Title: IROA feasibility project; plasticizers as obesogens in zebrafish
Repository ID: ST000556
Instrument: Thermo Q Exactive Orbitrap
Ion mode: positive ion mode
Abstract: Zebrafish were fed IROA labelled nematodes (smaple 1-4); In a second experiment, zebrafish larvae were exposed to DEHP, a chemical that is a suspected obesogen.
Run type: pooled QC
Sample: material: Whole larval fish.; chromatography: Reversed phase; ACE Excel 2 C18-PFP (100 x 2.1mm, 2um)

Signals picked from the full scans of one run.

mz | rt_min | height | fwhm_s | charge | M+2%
97.029 | 1.87 | 8.0e4 | 17 | - | -
146.529 | 1.87 | 7.6e4 | 3 | - | -
158.996 | 1.87 | 7.0e4 | 4 | - | -
326.995 | 1.87 | 6.5e4 | 2 | - | -
293.999 | 1.87 | 6.2e4 | 3 | - | -
101.034 | 1.87 | 4.2e4 | 18 | - | -
285.984 | 1.87 | 3.5e4 | 2 | - | -
108.536 | 1.88 | 6.7e4 | 3 | - | -
97.991 | 1.88 | 5.3e4 | 19 | - | -
320.975 | 1.88 | 3.9e4 | 3 | - | -
132.017 | 1.88 | 4.2e4 | 3 | - | -
126.972 | 1.88 | 3.9e4 | 18 | - | -
272.008 | 1.88 | 9.9e4 | 4 | - | -
230.980 | 1.88 | 9.2e4 | 4 | - | -
111.039 | 1.88 | 8.9e4 | 17 | - | -
173.988 | 1.88 | 7.5e4 | 4 | - | -
134.045 | 1.88 | 6.8e4 | 17 | - | -
255.009 | 1.88 | 6.0e4 | 5 | - | -
238.967 | 1.88 | 3.9e4 | 2 | - | -
444.996 | 1.88 | 3.6e4 | 1 | - | -
283.006 | 1.88 | 3.5e4 | 2 | - | -
139.042 | 1.89 | 7.7e4 | 4 | - | -
121.072 | 1.90 | 1.3e5 | 17 | - | -
189.123 | 1.91 | 7.1e4 | 3 | - | -
82.537 | 1.92 | 1.1e5 | 18 | - | -
120.077 | 1.92 | 4.8e4 | 16 | - | -
148.039 | 1.92 | 4.2e4 | 19 | - | -
90.503 | 1.93 | 3.9e4 | 12 | - | -
102.535 | 1.93 | 3.7e4 | 3 | - | -
139.964 | 1.94 | 1.3e5 | 19 | - | -
211.002 | 1.95 | 3.9e4 | 16 | - | -
120.024 | 1.95 | 1.7e5 | 18 | - | -
158.003 | 1.95 | 1.6e5 | 19 | - | -
130.008 | 1.95 | 1.4e5 | 19 | - | -
161.969 | 1.95 | 8.1e4 | 17 | - | -
139.050 | 1.95 | 5.3e4 | 3 | - | -
164.994 | 1.95 | 3.4e4 | 17 | - | -
162.998 | 1.95 | 2.0e5 | 18 | - | -
150.014 | 1.95 | 1.3e5 | 17 | - | -
176.972 | 1.96 | 1.2e5 | 15 | - | -
186.980 | 1.96 | 8.6e4 | 18 | - | -
180.990 | 1.96 | 8.3e4 | 17 | - | -
90.550 | 1.96 | 3.7e4 | 7 | - | -
167.012 | 1.96 | 2.4e5 | 18 | 1 | -
171.992 | 1.96 | 1.6e5 | 17 | - | -
148.018 | 1.96 | 8.1e4 | 16 | - | -
145.954 | 1.97 | 3.5e4 | 18 | - | -
82.026 | 1.97 | 1.1e5 | 18 | - | -
127.989 | 1.98 | 5.3e4 | 17 | - | -
169.976 | 1.98 | 5.1e4 | 17 | - | -
102.518 | 1.98 | 4.0e4 | 15 | - | -
184.985 | 1.99 | 2.0e5 | 18 | - | -
88.521 | 1.99 | 5.5e4 | 17 | - | -
193.989 | 1.99 | 4.8e4 | 18 | - | -
114.971 | 1.99 | 3.9e4 | 16 | - | -
102.535 | 1.99 | 4.1e4 | 13 | - | -
160.973 | 2.00 | 4.0e4 | 16 | - | -
172.956 | 2.00 | 4.4e4 | 15 | - | -
163.965 | 2.01 | 3.8e4 | 17 | - | -
100.029 | 2.02 | 7.6e4 | 17 | - | -
167.055 | 2.02 | 4.3e4 | 2 | - | -
147.989 | 2.02 | 3.5e4 | 17 | - | -
117.052 | 2.03 | 6.2e4 | 3 | - | -
75.026 | 2.03 | 1.3e5 | 4 | - | -
93.037 | 2.03 | 1.1e5 | 4 | 1 | 17
142.962 | 2.03 | 4.7e4 | 17 | - | -
113.964 | 2.04 | 1.8e5 | 18 | - | -
104.519 | 2.04 | 7.4e4 | 3 | - | -
79.520 | 2.05 | 9.4e4 | 18 | - | -
144.992 | 2.05 | 8.0e4 | 15 | - | -
97.969 | 2.06 | 3.5e4 | 18 | - | -
148.976 | 2.06 | 2.3e5 | 16 | - | -
90.504 | 2.06 | 3.6e4 | 8 | - | -
122.019 | 2.07 | 2.4e5 | 18 | - | -
167.977 | 2.07 | 8.4e4 | 18 | - | -
90.020 | 2.07 | 7.5e4 | 17 | - | -
146.029 | 2.07 | 5.1e4 | 14 | - | -
223.987 | 2.07 | 4.9e4 | 17 | - | -
199.987 | 2.07 | 3.6e4 | 16 | - | -
101.528 | 2.07 | 1.2e5 | 17 | - | -
195.968 | 2.07 | 8.7e4 | 15 | - | -
186.956 | 2.07 | 7.7e4 | 17 | - | -
130.017 | 2.07 | 6.4e4 | 17 | - | -
125.003 | 2.07 | 4.2e4 | 15 | - | -
154.941 | 2.07 | 3.8e4 | 15 | - | -
116.966 | 2.08 | 1.0e5 | 17 | - | -
88.525 | 2.08 | 9.4e4 | 18 | - | -
100.529 | 2.08 | 3.7e4 | 16 | - | -
152.947 | 2.08 | 3.5e4 | 15 | - | -
120.981 | 2.08 | 9.8e4 | 16 | - | -
177.957 | 2.08 | 4.9e4 | 17 | - | -
190.002 | 2.08 | 3.9e4 | 13 | - | -
137.987 | 2.09 | 1.1e5 | 18 | - | -
162.007 | 2.09 | 1.0e5 | 14 | - | -
145.000 | 2.09 | 4.3e4 | 15 | - | -
98.984 | 2.09 | 3.0e5 | 19 | - | -
151.035 | 2.09 | 1.3e5 | 18 | - | -
138.986 | 2.09 | 8.1e4 | 17 | - | -
131.974 | 2.09 | 4.3e4 | 16 | - | -
106.992 | 2.09 | 4.3e4 | 18 | - | -
140.995 | 2.09 | 3.5e4 | 17 | - | -
100.033 | 2.10 | 2.8e5 | 18 | - | -
157.973 | 2.10 | 8.3e4 | 16 | - | -
119.001 | 2.10 | 5.3e4 | 16 | - | -
129.979 | 2.11 | 5.8e4 | 17 | - | -
102.970 | 2.11 | 3.3e5 | 17 | - | -
140.982 | 2.11 | 6.2e4 | 17 | - | -
226.974 | 2.11 | 3.4e4 | 15 | - | -
97.534 | 2.12 | 4.1e4 | 16 | - | -
183.988 | 2.13 | 7.6e4 | 17 | - | -
126.990 | 2.14 | 8.5e4 | 17 | - | -
81.014 | 2.14 | 6.1e4 | 17 | - | -
99.003 | 2.14 | 5.5e4 | 18 | - | -
200.972 | 2.14 | 5.4e4 | 17 | - | -
172.977 | 2.14 | 4.6e4 | 17 | - | -
91.524 | 2.14 | 5.5e4 | 17 | - | -
105.003 | 2.14 | 3.8e4 | 16 | - | -
140.961 | 2.14 | 3.6e4 | 17 | - | -
91.024 | 2.14 | 8.0e4 | 17 | - | -
90.006 | 2.14 | 7.1e4 | 1 | - | -
130.966 | 2.15 | 1.9e5 | 18 | - | -
132.004 | 2.15 | 6.5e4 | 19 | - | -
258.971 | 2.15 | 5.5e4 | 3 | - | -
154.967 | 2.15 | 4.5e4 | 17 | - | -
212.943 | 2.15 | 3.6e4 | 2 | - | -
108.016 | 2.16 | 2.9e5 | 2 | - | -
138.995 | 2.16 | 8.3e4 | 2 | - | -
293.065 | 2.16 | 6.3e4 | 3 | - | -
165.016 | 2.16 | 4.9e4 | 2 | - | -
177.014 | 2.16 | 4.3e4 | 1 | - | -
100.932 | 2.16 | 3.5e4 | 17 | - | -
112.516 | 2.16 | 2.0e5 | 4 | - | -
118.506 | 2.16 | 9.0e4 | 1 | - | -
102.531 | 2.16 | 7.3e4 | 2 | - | -
91.024 | 2.16 | 6.6e4 | 2 | - | -
223.974 | 2.16 | 6.1e4 | 2 | - | -
110.551 | 2.16 | 4.3e4 | 2 | - | -
84.064 | 2.16 | 4.1e4 | 2 | - | -
90.006 | 2.16 | 2.9e5 | 1 | - | -
81.000 | 2.16 | 2.1e5 | 1 | - | -
216.985 | 2.16 | 1.9e5 | 2 | - | -
100.009 | 2.16 | 9.5e4 | 2 | - | -
102.016 | 2.16 | 7.8e4 | 1 | - | -
99.513 | 2.16 | 7.8e4 | 1 | - | -
185.022 | 2.16 | 7.4e4 | 2 | - | -
224.972 | 2.16 | 6.9e4 | 2 | - | -
141.072 | 2.16 | 6.3e4 | 3 | - | -
221.964 | 2.16 | 6.3e4 | 2 | - | -
227.997 | 2.16 | 3.7e4 | 2 | - | -
85.010 | 2.17 | 3.1e5 | 1 | - | -
202.985 | 2.17 | 1.3e5 | 2 | - | -
109.500 | 2.17 | 7.3e4 | 3 | - | -
102.512 | 2.17 | 6.9e4 | 1 | - | -
213.017 | 2.17 | 5.2e4 | 3 | - | -
84.081 | 2.17 | 5.0e4 | 2 | - | -
131.032 | 2.17 | 4.5e4 | 1 | - | -
101.008 | 2.17 | 4.2e4 | 1 | - | -
321.007 | 2.17 | 1.0e5 | 2 | - | -
96.005 | 2.17 | 9.6e4 | 1 | - | -
122.529 | 2.17 | 9.2e4 | 2 | - | -
193.019 | 2.17 | 8.4e4 | 7 | - | -
120.522 | 2.17 | 6.5e4 | 2 | - | -
225.010 | 2.17 | 6.4e4 | 2 | - | -
250.988 | 2.17 | 1.0e5 | 3 | - | -
220.977 | 2.17 | 8.3e4 | 3 | - | -
292.000 | 2.17 | 8.0e4 | 4 | - | -
274.986 | 2.17 | 7.2e4 | 3 | - | -
89.035 | 2.18 | 1.7e5 | 285 | - | -
176.967 | 2.18 | 2.1e5 | 2 | - | -
161.997 | 2.18 | 4.0e4 | 2 | - | -
267.031 | 2.18 | 9.4e4 | 5 | - | -
331.033 | 2.19 | 2.5e5 | 5 | - | -
319.010 | 2.19 | 2.1e5 | 2 | - | -
144.519 | 2.19 | 1.7e5 | 3 | - | -
100.039 | 2.19 | 1.3e5 | 2 | - | -
333.031 | 2.19 | 3.9e4 | 3 | - | -
124.051 | 2.19 | 3.6e5 | 4 | - | -
300.009 | 2.19 | 3.3e5 | 4 | - | -
80.948 | 2.19 | 4.3e4 | 2 | - | -
135.030 | 2.19 | 1.6e5 | 3 | - | -
99.995 | 2.19 | 1.5e5 | 3 | - | -
294.003 | 2.19 | 4.9e4 | 5 | - | -
167.037 | 2.19 | 4.2e4 | 2 | - | -
96.006 | 2.20 | 1.9e5 | 4 | - | -
287.009 | 2.20 | 1.2e5 | 2 | - | -
271.041 | 2.20 | 6.8e4 | 3 | - | -
172.036 | 2.20 | 6.7e4 | 2 | - | -
125.043 | 2.20 | 3.4e5 | 4 | - | -
152.005 | 2.20 | 3.2e5 | 4 | - | -
288.008 | 2.20 | 8.1e4 | 4 | - | -
289.051 | 2.20 | 3.0e5 | 4 | - | -
162.990 | 2.20 | 1.2e5 | 2 | - | -
163.027 | 2.20 | 8.4e4 | 4 | - | -
76.039 | 2.20 | 6.4e4 | 2 | - | -
150.018 | 2.21 | 2.4e5 | 1 | - | -
107.003 | 2.21 | 1.4e5 | 3 | - | -
303.001 | 2.21 | 6.4e4 | 3 | - | -
176.065 | 2.21 | 6.4e4 | 2 | - | -
148.028 | 2.21 | 2.2e5 | 4 | - | -
205.037 | 2.21 | 1.7e5 | 3 | - | -
146.016 | 2.21 | 1.6e5 | 4 | - | -
162.534 | 2.21 | 1.4e5 | 2 | - | -
267.056 | 2.21 | 6.1e4 | 4 | - | -
119.016 | 2.21 | 2.6e5 | 4 | - | -
381.011 | 2.21 | 2.4e5 | 5 | - | -
297.010 | 2.21 | 1.9e5 | 4 | - | -
109.032 | 2.21 | 1.5e5 | 3 | - | -
88.026 | 2.21 | 1.4e5 | 2 | - | -
154.084 | 2.21 | 1.2e5 | 3 | - | -
134.533 | 2.22 | 1.7e5 | 3 | - | -
189.019 | 2.22 | 1.7e5 | 3 | - | -
167.037 | 2.22 | 4.2e4 | 1 | - | -
373.028 | 2.22 | 1.7e5 | 5 | - | -
107.062 | 2.22 | 1.1e5 | 2 | - | -
283.034 | 2.22 | 2.9e5 | 3 | - | -
204.541 | 2.22 | 1.1e5 | 1 | - | -
90.006 | 2.22 | 3.2e5 | 2 | - | -
405.073 | 2.22 | 1.8e5 | 3 | - | -
149.508 | 2.22 | 1.1e5 | 3 | - | -
84.081 | 2.23 | 1.1e5 | 5 | - | -
189.036 | 2.23 | 1.1e5 | 3 | - | -
138.058 | 2.23 | 1.1e5 | 17 | - | -
192.023 | 2.23 | 9.5e4 | 1 | - | -
313.061 | 2.23 | 9.3e4 | 4 | - | -
210.061 | 2.23 | 4.4e4 | 1 | - | -
103.022 | 2.23 | 3.3e5 | 10 | - | -
149.009 | 2.23 | 1.2e5 | 3 | - | -
190.992 | 2.23 | 8.5e4 | 4 | - | -
109.500 | 2.23 | 8.3e4 | 3 | - | -
293.064 | 2.23 | 8.1e4 | 3 | - | -
151.026 | 2.23 | 8.0e4 | 3 | - | -
165.016 | 2.23 | 7.2e4 | 3 | - | -
333.032 | 2.23 | 7.0e4 | 1 | - | -
111.521 | 2.23 | 6.2e4 | 3 | - | -
193.010 | 2.24 | 1.7e5 | 3 | - | -
224.999 | 2.24 | 7.8e4 | 2 | - | -
220.977 | 2.24 | 7.7e4 | 3 | - | -
250.988 | 2.24 | 7.7e4 | 5 | - | -
226.001 | 2.24 | 1.4e5 | 4 | - | -
120.522 | 2.24 | 7.5e4 | 3 | - | -
102.512 | 2.24 | 7.0e4 | 2 | - | -
208.003 | 2.24 | 1.0e5 | 4 | - | -
102.016 | 2.24 | 8.1e4 | 2 | - | -
100.009 | 2.24 | 7.6e4 | 3 | - | -
225.010 | 2.24 | 7.6e4 | 3 | - | -
99.513 | 2.24 | 5.6e4 | 3 | - | -
84.064 | 2.24 | 5.4e4 | 2 | - | -
123.025 | 2.25 | 6.0e4 | 1 | - | -
108.017 | 2.25 | 3.2e5 | 4 | - | -
202.985 | 2.25 | 1.5e5 | 4 | - | -
131.032 | 2.25 | 7.8e4 | 2 | - | -
184.974 | 2.25 | 6.8e4 | 2 | - | -
321.007 | 2.25 | 5.6e4 | 2 | - | -
215.016 | 2.25 | 5.4e4 | 10 | - | -
112.516 | 2.25 | 2.4e5 | 3 | - | -
221.964 | 2.25 | 9.5e4 | 4 | - | -
185.022 | 2.25 | 8.5e4 | 3 | - | -
102.531 | 2.25 | 7.0e4 | 3 | - | -
122.529 | 2.25 | 6.1e4 | 4 | - | -
205.992 | 2.25 | 4.2e4 | 1 | - | -
168.105 | 2.25 | 4.1e4 | 2 | - | -
208.995 | 2.26 | 7.5e4 | 5 | - | -
101.008 | 2.26 | 4.0e4 | 1 | - | -
79.520 | 2.26 | 9.1e4 | 2 | - | -
118.506 | 2.26 | 6.7e4 | 3 | - | -
138.995 | 2.27 | 1.0e5 | 4 | - | -
145.074 | 2.27 | 8.0e4 | 1 | - | -
258.972 | 2.27 | 5.6e4 | 3 | - | -
212.943 | 2.27 | 3.4e4 | 3 | - | -
145.513 | 2.28 | 3.8e4 | 9 | - | -
90.020 | 2.28 | 5.2e4 | 2 | - | -
114.055 | 2.28 | 4.0e4 | 233 | - | -
79.520 | 2.29 | 1.0e5 | 2 | - | -
82.022 | 2.29 | 3.9e4 | 3 | - | -
97.534 | 2.31 | 4.6e4 | 13 | - | -
90.548 | 2.32 | 4.6e4 | 15 | - | -
102.536 | 2.32 | 4.3e4 | 16 | - | -
122.019 | 2.33 | 2.4e5 | 249 | - | -
90.504 | 2.33 | 3.8e4 | 4 | - | -
90.503 | 2.34 | 4.7e4 | 9 | - | -
126.027 | 2.34 | 4.7e4 | 14 | - | -
82.022 | 2.34 | 3.7e4 | 5 | - | -
79.520 | 2.37 | 1.1e5 | 11 | - | -
105.067 | 2.38 | 3.7e4 | 7 | - | -
120.077 | 2.41 | 4.6e4 | 171 | - | -
120.024 | 2.44 | 1.7e5 | 261 | - | -
101.034 | 2.45 | 3.6e4 | 53 | - | -
90.503 | 2.45 | 4.6e4 | 6 | - | -
100.932 | 2.47 | 3.9e4 | 223 | - | -
164.147 | 2.50 | 1.2e5 | 4 | 1 | -
95.153 | 2.50 | 1.5e5 | 4 | - | -
169.976 | 2.50 | 7.8e4 | 215 | - | -
140.152 | 2.50 | 2.0e5 | 4 | - | -
79.520 | 2.50 | 1.1e5 | 2 | - | -
144.992 | 2.50 | 9.7e4 | 277 | - | -
82.026 | 2.50 | 9.5e4 | 203 | - | -
154.967 | 2.50 | 4.7e4 | 250 | - | -
149.023 | 2.51 | 6.4e4 | 209 | - | -
127.967 | 2.51 | 4.0e4 | 181 | - | -
130.008 | 2.51 | 1.6e5 | 240 | - | -
143.959 | 2.51 | 1.1e5 | 219 | - | -
274.121 | 2.52 | 4.4e4 | 4 | - | -
222.074 | 2.52 | 5.4e4 | 4 | - | -
154.083 | 2.52 | 1.1e5 | 3 | - | -
90.110 | 2.52 | 8.4e4 | 4 | - | -
97.029 | 2.52 | 6.5e4 | 202 | - | -
160.104 | 2.53 | 3.2e5 | 4 | - | -
139.119 | 2.53 | 1.7e5 | 4 | - | -
81.014 | 2.53 | 7.5e4 | 33 | - | -
136.115 | 2.53 | 6.7e4 | 4 | - | -
100.529 | 2.53 | 3.8e4 | 9 | - | -
142.989 | 2.53 | 3.7e4 | 62 | - | -
133.099 | 2.53 | 6.5e4 | 4 | - | -
79.520 | 2.54 | 1.1e5 | 2 | - | -
118.984 | 2.54 | 3.6e4 | 7 | - | -
140.126 | 2.55 | 2.1e5 | 4 | - | -
88.076 | 2.55 | 1.0e5 | 49 | - | -
134.106 | 2.55 | 6.6e4 | 4 | - | -
87.100 | 2.55 | 6.6e4 | 4 | - | -
148.039 | 2.55 | 5.1e4 | 216 | - | -
193.989 | 2.55 | 4.9e4 | 233 | - | -
76.040 | 2.55 | 4.6e4 | 29 | - | -
97.969 | 2.55 | 4.5e4 | 217 | - | -
110.009 | 2.55 | 2.1e5 | 211 | - | -
142.962 | 2.55 | 5.9e4 | 219 | - | -
145.954 | 2.55 | 4.7e4 | 219 | - | -
102.535 | 2.55 | 3.5e4 | 2 | - | -
138.167 | 2.56 | 1.3e5 | 3 | - | -
132.144 | 2.56 | 4.3e4 | 3 | - | -
114.971 | 2.56 | 4.8e4 | 208 | - | -
90.503 | 2.57 | 4.3e4 | 14 | - | -
148.019 | 2.59 | 7.5e4 | 235 | - | -
90.504 | 2.60 | 3.9e4 | 47 | - | -
97.534 | 2.60 | 4.1e4 | 7 | - | -
102.535 | 2.62 | 4.0e4 | 12 | - | -
104.524 | 2.63 | 3.7e4 | 1 | - | -
87.026 | 2.71 | 6.6e4 | 29 | - | -
97.534 | 2.77 | 4.3e4 | 21 | - | -
172.978 | 2.78 | 5.2e4 | 222 | - | -
121.040 | 2.88 | 3.5e4 | 4 | - | -
139.050 | 2.89 | 1.3e5 | 4 | - | -
127.072 | 2.90 | 6.1e4 | 4 | - | -
138.986 | 2.94 | 9.3e4 | 219 | - | -
126.028 | 2.96 | 5.4e4 | 47 | - | -
102.535 | 2.96 | 3.6e4 | 16 | - | -
79.520 | 3.03 | 1.1e5 | 49 | - | -
167.977 | 3.04 | 9.9e4 | 241 | - | -
279.147 | 3.20 | 4.2e4 | 6 | - | -
135.945 | 3.27 | 3.4e4 | 185 | - | -
81.014 | 3.27 | 6.1e4 | 64 | - | -
102.034 | 3.33 | 3.5e5 | 14 | - | -
90.548 | 3.36 | 3.8e4 | 48 | - | -
139.964 | 3.37 | 1.6e5 | 221 | - | -
119.049 | 3.37 | 4.0e4 | 5 | - | -
210.083 | 3.38 | 2.4e5 | 4 | 1 | -
123.044 | 3.38 | 1.1e5 | 6 | - | -
187.098 | 3.38 | 2.2e5 | 5 | - | -
129.064 | 3.38 | 1.4e5 | 5 | - | -
153.064 | 3.38 | 6.4e4 | 4 | - | -
113.069 | 3.38 | 3.5e4 | 5 | - | -
272.053 | 3.39 | 8.2e4 | 5 | - | -
125.069 | 3.39 | 7.5e4 | 4 | - | -
204.063 | 3.39 | 1.1e5 | 4 | - | -
79.520 | 3.39 | 9.0e4 | 17 | - | -
140.982 | 3.39 | 7.0e4 | 215 | - | -
90.503 | 3.39 | 3.6e4 | 9 | - | -
172.078 | 3.40 | 4.6e4 | 5 | - | -
190.105 | 3.40 | 8.6e4 | 5 | - | -
157.973 | 3.46 | 1.0e5 | 218 | - | -
90.977 | 3.65 | 1.0e5 | 49 | - | -
130.034 | 3.72 | 7.5e4 | 5 | - | -
166.047 | 3.73 | 1.7e5 | 5 | 1 | -
121.028 | 3.73 | 3.7e4 | 5 | - | -
141.542 | 3.73 | 5.3e4 | 5 | - | -
90.504 | 3.82 | 3.4e4 | 19 | - | -
128.951 | 3.86 | 3.5e4 | 240 | - | -
151.994 | 3.91 | 3.8e4 | 146 | - | -
88.076 | 3.92 | 9.5e4 | 61 | - | -
90.020 | 3.94 | 7.7e4 | 229 | - | -
134.986 | 3.95 | 4.0e4 | 200 | - | -
98.984 | 4.03 | 3.0e5 | 324 | - | -
102.535 | 4.04 | 3.6e4 | 61 | - | -
79.520 | 4.13 | 9.4e4 | 62 | - | -
99.044 | 4.15 | 7.1e4 | 6 | 1 | -
139.037 | 4.15 | 4.5e4 | 5 | - | -
173.078 | 4.19 | 1.4e5 | 6 | 1 | -
90.977 | 4.20 | 9.4e4 | 17 | - | -
151.096 | 4.20 | 5.3e4 | 6 | - | -
81.014 | 4.27 | 5.7e4 | 95 | - | -
90.504 | 4.30 | 3.5e4 | 25 | - | -
216.066 | 4.38 | 7.5e4 | 6 | - | -
126.998 | 4.38 | 5.4e4 | 202 | - | -
106.992 | 4.41 | 6.3e4 | 203 | - | -
90.977 | 4.43 | 9.3e4 | 5 | - | -
90.977 | 4.54 | 1.0e5 | 10 | - | -
127.989 | 4.66 | 6.0e4 | 231 | - | -
88.525 | 4.67 | 1.1e5 | 232 | - | -
145.000 | 4.70 | 5.3e4 | 197 | - | -
90.504 | 4.74 | 3.5e4 | 10 | - | -
190.002 | 4.75 | 5.4e4 | 186 | - | -
